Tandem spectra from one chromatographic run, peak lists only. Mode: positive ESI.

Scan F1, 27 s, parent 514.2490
{"ions": [
  {"mz": 127.0386, "intensity": 11},
  {"mz": 132.1003, "intensity": 11},
  {"mz": 143.0653, "intensity": 10},
  {"mz": 210.1098, "intensity": 15},
  {"mz": 212.1295, "intensity": 14},
  {"mz": 230.1371, "intensity": 47},
  {"mz": 248.1462, "intensity": 11},
  {"mz": 258.1327, "intensity": 68},
  {"mz": 276.1429, "intensity": 100},
  {"mz": 277.1472, "intensity": 18}
]}

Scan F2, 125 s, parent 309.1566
{"ions": [
  {"mz": 129.0240, "intensity": 70},
  {"mz": 146.0336, "intensity": 19},
  {"mz": 151.0388, "intensity": 27},
  {"mz": 173.0508, "intensity": 35},
  {"mz": 181.0473, "intensity": 77},
  {"mz": 225.0748, "intensity": 79},
  {"mz": 226.0781, "intensity": 16},
  {"mz": 231.0642, "intensity": 40},
  {"mz": 275.0904, "intensity": 100},
  {"mz": 276.0934, "intensity": 16}
]}

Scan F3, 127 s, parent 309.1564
{"ions": [
  {"mz": 129.0249, "intensity": 61},
  {"mz": 151.0387, "intensity": 23},
  {"mz": 173.0512, "intensity": 26},
  {"mz": 181.0481, "intensity": 78},
  {"mz": 225.0749, "intensity": 76},
  {"mz": 226.0792, "intensity": 10},
  {"mz": 231.0639, "intensity": 29},
  {"mz": 260.0653, "intensity": 18},
  {"mz": 275.0909, "intensity": 100},
  {"mz": 276.0953, "intensity": 14}
]}

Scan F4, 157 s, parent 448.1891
{"ions": [
  {"mz": 148.0609, "intensity": 25},
  {"mz": 160.0611, "intensity": 11},
  {"mz": 202.1054, "intensity": 9},
  {"mz": 220.1159, "intensity": 30},
  {"mz": 225.0742, "intensity": 15},
  {"mz": 231.0618, "intensity": 9},
  {"mz": 382.1749, "intensity": 12},
  {"mz": 418.6538, "intensity": 100},
  {"mz": 419.1552, "intensity": 48},
  {"mz": 419.6533, "intensity": 14}
]}

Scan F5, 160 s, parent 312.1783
{"ions": [
  {"mz": 119.0495, "intensity": 7},
  {"mz": 120.0799, "intensity": 8},
  {"mz": 129.0253, "intensity": 7},
  {"mz": 147.0412, "intensity": 17},
  {"mz": 175.0379, "intensity": 40},
  {"mz": 176.0425, "intensity": 6},
  {"mz": 207.0635, "intensity": 20},
  {"mz": 251.0903, "intensity": 100},
  {"mz": 252.0928, "intensity": 24},
  {"mz": 276.0926, "intensity": 6}
]}

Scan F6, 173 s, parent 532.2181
{"ions": [
  {"mz": 265.0845, "intensity": 5},
  {"mz": 275.0914, "intensity": 13},
  {"mz": 293.0805, "intensity": 5},
  {"mz": 297.1138, "intensity": 5},
  {"mz": 325.1069, "intensity": 5},
  {"mz": 342.1118, "intensity": 5},
  {"mz": 473.1444, "intensity": 100},
  {"mz": 474.1470, "intensity": 26},
  {"mz": 475.1487, "intensity": 4},
  {"mz": 532.2178, "intensity": 7}
]}

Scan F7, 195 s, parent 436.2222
{"ions": [
  {"mz": 145.0289, "intensity": 14},
  {"mz": 265.0861, "intensity": 20},
  {"mz": 291.0648, "intensity": 54},
  {"mz": 292.0662, "intensity": 12},
  {"mz": 348.1238, "intensity": 69},
  {"mz": 349.1248, "intensity": 28},
  {"mz": 362.1388, "intensity": 13},
  {"mz": 418.2107, "intensity": 15},
  {"mz": 419.1973, "intensity": 25},
  {"mz": 436.2218, "intensity": 100}
]}

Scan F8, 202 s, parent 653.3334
{"ions": [
  {"mz": 303.1681, "intensity": 5},
  {"mz": 651.2855, "intensity": 9},
  {"mz": 653.3363, "intensity": 100}
]}

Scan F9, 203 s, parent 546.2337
{"ions": [
  {"mz": 103.0379, "intensity": 9},
  {"mz": 225.0747, "intensity": 5},
  {"mz": 333.0974, "intensity": 5},
  {"mz": 383.1112, "intensity": 5},
  {"mz": 411.1083, "intensity": 5},
  {"mz": 427.1384, "intensity": 5},
  {"mz": 487.1602, "intensity": 100},
  {"mz": 488.1638, "intensity": 28},
  {"mz": 489.1682, "intensity": 4},
  {"mz": 546.2354, "intensity": 11}
]}

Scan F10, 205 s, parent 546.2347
{"ions": [
  {"mz": 225.0750, "intensity": 14},
  {"mz": 333.0959, "intensity": 30},
  {"mz": 334.1005, "intensity": 7},
  {"mz": 383.1163, "intensity": 9},
  {"mz": 411.1090, "intensity": 26},
  {"mz": 427.1408, "intensity": 8},
  {"mz": 487.1600, "intensity": 100},
  {"mz": 488.1628, "intensity": 29},
  {"mz": 489.1630, "intensity": 7},
  {"mz": 546.2336, "intensity": 16}
]}

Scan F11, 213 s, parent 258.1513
{"ions": [
  {"mz": 110.0686, "intensity": 7},
  {"mz": 120.0674, "intensity": 10},
  {"mz": 134.0828, "intensity": 54},
  {"mz": 141.0907, "intensity": 11},
  {"mz": 155.0886, "intensity": 6},
  {"mz": 164.0933, "intensity": 100},
  {"mz": 165.0980, "intensity": 7}
]}

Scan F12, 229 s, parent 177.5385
{"ions": [
  {"mz": 93.0559, "intensity": 10},
  {"mz": 120.0428, "intensity": 16},
  {"mz": 121.0516, "intensity": 13},
  {"mz": 124.0376, "intensity": 9},
  {"mz": 134.0453, "intensity": 13},
  {"mz": 136.0395, "intensity": 7},
  {"mz": 137.0160, "intensity": 62},
  {"mz": 138.0538, "intensity": 22},
  {"mz": 165.0106, "intensity": 65},
  {"mz": 166.0182, "intensity": 100}
]}

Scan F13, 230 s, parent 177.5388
{"ions": [
  {"mz": 93.0558, "intensity": 10},
  {"mz": 108.0429, "intensity": 7},
  {"mz": 120.0436, "intensity": 7},
  {"mz": 134.0454, "intensity": 10},
  {"mz": 136.0394, "intensity": 8},
  {"mz": 137.0155, "intensity": 43},
  {"mz": 138.0533, "intensity": 21},
  {"mz": 154.0514, "intensity": 8},
  {"mz": 165.0109, "intensity": 55},
  {"mz": 166.0183, "intensity": 100}
]}

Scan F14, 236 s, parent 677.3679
{"ions": [
  {"mz": 133.0839, "intensity": 12},
  {"mz": 180.1010, "intensity": 5},
  {"mz": 229.1559, "intensity": 5},
  {"mz": 349.1753, "intensity": 6},
  {"mz": 430.2002, "intensity": 15},
  {"mz": 481.2621, "intensity": 5},
  {"mz": 674.3550, "intensity": 32},
  {"mz": 674.8558, "intensity": 17},
  {"mz": 675.3684, "intensity": 7},
  {"mz": 677.3655, "intensity": 100}
]}

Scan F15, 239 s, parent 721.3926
{"ions": [
  {"mz": 133.0842, "intensity": 12},
  {"mz": 180.1004, "intensity": 14},
  {"mz": 472.2085, "intensity": 82},
  {"mz": 473.2067, "intensity": 25},
  {"mz": 595.2747, "intensity": 9},
  {"mz": 596.2789, "intensity": 10},
  {"mz": 718.3815, "intensity": 25},
  {"mz": 718.8812, "intensity": 20},
  {"mz": 719.3816, "intensity": 10},
  {"mz": 721.3864, "intensity": 100}
]}

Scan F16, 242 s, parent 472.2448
{"ions": [
  {"mz": 124.0740, "intensity": 7},
  {"mz": 166.0860, "intensity": 4},
  {"mz": 168.0656, "intensity": 8},
  {"mz": 180.1004, "intensity": 100},
  {"mz": 181.1028, "intensity": 15},
  {"mz": 303.1709, "intensity": 23},
  {"mz": 343.1674, "intensity": 3},
  {"mz": 347.1598, "intensity": 26},
  {"mz": 348.1582, "intensity": 3},
  {"mz": 469.3116, "intensity": 6}
]}

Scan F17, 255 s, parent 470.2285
{"ions": [
  {"mz": 138.0865, "intensity": 6},
  {"mz": 180.0996, "intensity": 20},
  {"mz": 300.1445, "intensity": 6},
  {"mz": 327.1368, "intensity": 9},
  {"mz": 343.1592, "intensity": 9},
  {"mz": 345.1428, "intensity": 100},
  {"mz": 346.1480, "intensity": 30}
]}

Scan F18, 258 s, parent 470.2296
{"ions": [
  {"mz": 130.0884, "intensity": 3},
  {"mz": 166.0487, "intensity": 3},
  {"mz": 166.0835, "intensity": 3},
  {"mz": 180.1005, "intensity": 10},
  {"mz": 285.1247, "intensity": 5},
  {"mz": 317.1549, "intensity": 3},
  {"mz": 343.1667, "intensity": 3},
  {"mz": 345.1430, "intensity": 100},
  {"mz": 346.1482, "intensity": 28}
]}

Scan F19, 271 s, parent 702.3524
{"ions": [
  {"mz": 180.0987, "intensity": 14},
  {"mz": 380.1644, "intensity": 13},
  {"mz": 452.1823, "intensity": 37},
  {"mz": 453.1875, "intensity": 23},
  {"mz": 454.1975, "intensity": 37},
  {"mz": 455.1992, "intensity": 13},
  {"mz": 577.2655, "intensity": 100},
  {"mz": 578.2698, "intensity": 37},
  {"mz": 579.2792, "intensity": 19},
  {"mz": 702.3489, "intensity": 33}
]}

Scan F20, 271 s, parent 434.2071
{"ions": [
  {"mz": 112.0757, "intensity": 17},
  {"mz": 144.0418, "intensity": 6},
  {"mz": 309.1220, "intensity": 13},
  {"mz": 309.2567, "intensity": 8},
  {"mz": 337.2517, "intensity": 9},
  {"mz": 343.1624, "intensity": 8},
  {"mz": 355.2672, "intensity": 8},
  {"mz": 390.3044, "intensity": 9},
  {"mz": 414.3357, "intensity": 100},
  {"mz": 415.3338, "intensity": 22}
]}

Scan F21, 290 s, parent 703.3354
{"ions": [
  {"mz": 343.1656, "intensity": 38},
  {"mz": 453.1658, "intensity": 32},
  {"mz": 454.1734, "intensity": 38},
  {"mz": 455.1806, "intensity": 43},
  {"mz": 578.2505, "intensity": 100},
  {"mz": 579.2552, "intensity": 41},
  {"mz": 580.2645, "intensity": 26},
  {"mz": 591.3160, "intensity": 17},
  {"mz": 593.3348, "intensity": 19},
  {"mz": 703.3359, "intensity": 42}
]}

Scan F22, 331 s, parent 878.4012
{"ions": [
  {"mz": 308.1250, "intensity": 100},
  {"mz": 309.1287, "intensity": 18},
  {"mz": 310.1301, "intensity": 2},
  {"mz": 326.1364, "intensity": 12},
  {"mz": 327.1377, "intensity": 2},
  {"mz": 593.2656, "intensity": 2},
  {"mz": 594.2642, "intensity": 1}
]}

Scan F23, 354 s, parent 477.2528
{"ions": [
  {"mz": 413.2370, "intensity": 19},
  {"mz": 414.2336, "intensity": 9},
  {"mz": 431.2468, "intensity": 51},
  {"mz": 432.2479, "intensity": 17},
  {"mz": 433.2478, "intensity": 2},
  {"mz": 449.2571, "intensity": 100},
  {"mz": 450.2607, "intensity": 26},
  {"mz": 451.2603, "intensity": 4},
  {"mz": 467.2663, "intensity": 13},
  {"mz": 468.2712, "intensity": 5}
]}

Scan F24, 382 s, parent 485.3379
{"ions": [
  {"mz": 407.3075, "intensity": 5},
  {"mz": 425.3162, "intensity": 17},
  {"mz": 426.3207, "intensity": 8},
  {"mz": 437.2737, "intensity": 5},
  {"mz": 449.3154, "intensity": 14},
  {"mz": 467.3266, "intensity": 46},
  {"mz": 468.3293, "intensity": 15},
  {"mz": 485.3385, "intensity": 100}
]}

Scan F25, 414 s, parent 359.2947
{"ions": [
  {"mz": 95.0845, "intensity": 53},
  {"mz": 107.0842, "intensity": 43},
  {"mz": 109.1000, "intensity": 50},
  {"mz": 121.0998, "intensity": 60},
  {"mz": 135.1158, "intensity": 99},
  {"mz": 147.1164, "intensity": 36},
  {"mz": 149.1317, "intensity": 100},
  {"mz": 163.1467, "intensity": 45},
  {"mz": 249.1843, "intensity": 28},
  {"mz": 359.2950, "intensity": 58}
]}

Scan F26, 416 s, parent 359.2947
{"ions": [
  {"mz": 95.0839, "intensity": 41},
  {"mz": 107.0847, "intensity": 54},
  {"mz": 109.1002, "intensity": 60},
  {"mz": 121.1000, "intensity": 53},
  {"mz": 133.0996, "intensity": 33},
  {"mz": 135.1157, "intensity": 100},
  {"mz": 149.1314, "intensity": 87},
  {"mz": 161.1314, "intensity": 35},
  {"mz": 163.1468, "intensity": 41},
  {"mz": 359.2950, "intensity": 54}
]}

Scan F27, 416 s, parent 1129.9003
{"ions": [
  {"mz": 149.1315, "intensity": 3},
  {"mz": 195.1370, "intensity": 3},
  {"mz": 249.1846, "intensity": 3},
  {"mz": 263.2003, "intensity": 3},
  {"mz": 323.2735, "intensity": 5},
  {"mz": 341.2837, "intensity": 12},
  {"mz": 342.2878, "intensity": 3},
  {"mz": 359.2946, "intensity": 100},
  {"mz": 360.2978, "intensity": 26},
  {"mz": 361.3018, "intensity": 3}
]}

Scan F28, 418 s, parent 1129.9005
{"ions": [
  {"mz": 135.1164, "intensity": 3},
  {"mz": 149.1317, "intensity": 3},
  {"mz": 195.1376, "intensity": 4},
  {"mz": 249.1830, "intensity": 3},
  {"mz": 263.2005, "intensity": 3},
  {"mz": 323.2745, "intensity": 6},
  {"mz": 341.2830, "intensity": 14},
  {"mz": 359.2946, "intensity": 100},
  {"mz": 360.2980, "intensity": 26},
  {"mz": 361.3001, "intensity": 3}
]}

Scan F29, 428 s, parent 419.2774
{"ions": [
  {"mz": 155.0672, "intensity": 5},
  {"mz": 321.2139, "intensity": 5},
  {"mz": 339.2204, "intensity": 17},
  {"mz": 357.2323, "intensity": 5},
  {"mz": 358.2341, "intensity": 4},
  {"mz": 419.2753, "intensity": 100}
]}

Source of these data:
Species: Homo sapiens
Mass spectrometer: impact
Material: feces
Clinical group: Crohn's disease
Treatment: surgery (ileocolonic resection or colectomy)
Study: SEED Grants - IBD Fecal
Accession: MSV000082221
